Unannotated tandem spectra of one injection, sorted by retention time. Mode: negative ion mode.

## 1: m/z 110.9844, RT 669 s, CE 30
peak_list <- data.frame(mz = c(78.958, 110.984),
  intensity = c(100, 6))

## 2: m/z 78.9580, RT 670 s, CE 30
peak_list <- data.frame(mz = c(78.958, 78.913, 79.002),
  intensity = c(100, 1, 1))

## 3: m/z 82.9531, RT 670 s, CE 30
peak_list <- data.frame(mz = c(82.953, 66.958),
  intensity = c(100, 4))

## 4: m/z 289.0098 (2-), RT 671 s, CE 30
peak_list <- data.frame(mz = c(240.866, 256.861, 78.958, 270.877, 116.928, 402.995, 113.023, 158.925, 85.028, 178.884, 111.019, 323.029, 196.894, 194.905, 305.018, 59.013, 384.984, 95.013),
  intensity = c(100, 89, 67, 63, 61, 55, 53, 45, 44, 41, 40, 29, 26, 24, 17, 15, 14, 13))

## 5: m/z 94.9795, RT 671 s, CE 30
peak_list <- data.frame(mz = c(76.969, 94.980),
  intensity = c(100, 32))

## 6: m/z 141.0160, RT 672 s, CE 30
peak_list <- data.frame(mz = c(59.013, 96.959, 128.549, 131.443, 78.813, 56.432, 111.407, 122.169, 52.620, 100.722, 109.257, 120.949, 69.365, 69.183),
  intensity = c(100, 10, 3, 3, 3, 3, 3, 3, 2, 2, 2, 2, 2, 2))

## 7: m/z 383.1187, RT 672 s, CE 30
peak_list <- data.frame(mz = c(78.958, 111.019, 270.968, 321.979, 89.023, 364.985, 59.013, 156.936),
  intensity = c(100, 7, 4, 3, 3, 3, 2, 2))

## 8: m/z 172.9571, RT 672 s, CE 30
peak_list <- data.frame(mz = c(154.947, 172.957),
  intensity = c(100, 14))

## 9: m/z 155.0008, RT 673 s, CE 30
peak_list <- data.frame(mz = c(59.013, 136.936),
  intensity = c(100, 3))

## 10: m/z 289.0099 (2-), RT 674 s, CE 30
peak_list <- data.frame(mz = c(78.958, 113.023, 402.995, 85.028, 158.924, 111.019, 323.028, 198.954, 59.013, 256.862, 240.866, 96.969, 384.985, 116.927, 71.013, 305.017, 95.013, 175.024),
  intensity = c(100, 82, 74, 68, 59, 56, 41, 29, 23, 22, 22, 20, 19, 19, 18, 17, 17, 15))

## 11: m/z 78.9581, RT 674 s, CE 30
peak_list <- data.frame(mz = c(78.958, 78.913, 78.918, 79.005, 79.002),
  intensity = c(100, 1, 1, 1, 1))

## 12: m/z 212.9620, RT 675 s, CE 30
peak_list <- data.frame(mz = c(78.958, 212.962),
  intensity = c(100, 51))

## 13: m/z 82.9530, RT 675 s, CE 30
peak_list <- data.frame(mz = c(82.953, 66.958),
  intensity = c(100, 4))

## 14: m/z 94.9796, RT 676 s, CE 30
peak_list <- data.frame(mz = c(76.969, 94.980),
  intensity = c(100, 34))

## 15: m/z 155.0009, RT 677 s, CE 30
peak_list <- data.frame(mz = c(59.013, 136.936),
  intensity = c(100, 2))

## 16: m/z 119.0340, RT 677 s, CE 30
peak_list <- data.frame(mz = c(59.013, 106.305, 61.651, 52.393, 74.764),
  intensity = c(100, 41, 35, 34, 31))

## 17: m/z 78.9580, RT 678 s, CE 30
peak_list <- data.frame(mz = c(78.958, 78.913, 79.002),
  intensity = c(100, 1, 1))

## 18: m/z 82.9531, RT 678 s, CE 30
peak_list <- data.frame(mz = c(82.953, 66.958),
  intensity = c(100, 4))

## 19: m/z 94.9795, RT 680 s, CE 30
peak_list <- data.frame(mz = c(76.969, 94.980),
  intensity = c(100, 30))

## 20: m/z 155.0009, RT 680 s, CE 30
peak_list <- data.frame(mz = c(59.013, 136.936),
  intensity = c(100, 3))

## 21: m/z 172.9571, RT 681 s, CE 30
peak_list <- data.frame(mz = c(154.946, 172.957),
  intensity = c(100, 13))

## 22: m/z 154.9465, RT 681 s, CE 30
peak_list <- data.frame(mz = c(59.013, 154.946, 136.936),
  intensity = c(100, 26, 3))

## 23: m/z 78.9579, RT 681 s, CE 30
peak_list <- data.frame(mz = c(78.958, 78.913, 78.918, 79.005, 79.002),
  intensity = c(100, 2, 2, 1, 1))

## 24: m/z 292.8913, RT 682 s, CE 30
peak_list <- data.frame(mz = c(274.881, 292.891, 232.924),
  intensity = c(100, 25, 17))

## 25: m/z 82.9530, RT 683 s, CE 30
peak_list <- data.frame(mz = c(82.953, 66.958),
  intensity = c(100, 4))

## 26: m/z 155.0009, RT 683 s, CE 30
peak_list <- data.frame(mz = c(59.013, 136.936),
  intensity = c(100, 3))

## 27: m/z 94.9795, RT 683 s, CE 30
peak_list <- data.frame(mz = c(76.969, 94.980),
  intensity = c(100, 29))

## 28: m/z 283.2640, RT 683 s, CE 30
peak_list <- data.frame(mz = c(283.264),
  intensity = c(100))

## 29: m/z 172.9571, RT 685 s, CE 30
peak_list <- data.frame(mz = c(154.947, 172.957),
  intensity = c(100, 13))

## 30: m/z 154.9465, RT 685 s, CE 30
peak_list <- data.frame(mz = c(59.013, 154.947, 136.936),
  intensity = c(100, 33, 3))

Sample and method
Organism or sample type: Mus musculus
Mass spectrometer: Thermo Q Exactive HF-X Orbitrap
Sample: genotype: wild type; extract: acetonitrile/methanol/water 4/4/2; treatment: fed (control); material: Liver; method: HILIC negative mode; chromatography: HILIC; Merck ZIC-HILIC (2.1x100 mm, 3.5 μm)
Project: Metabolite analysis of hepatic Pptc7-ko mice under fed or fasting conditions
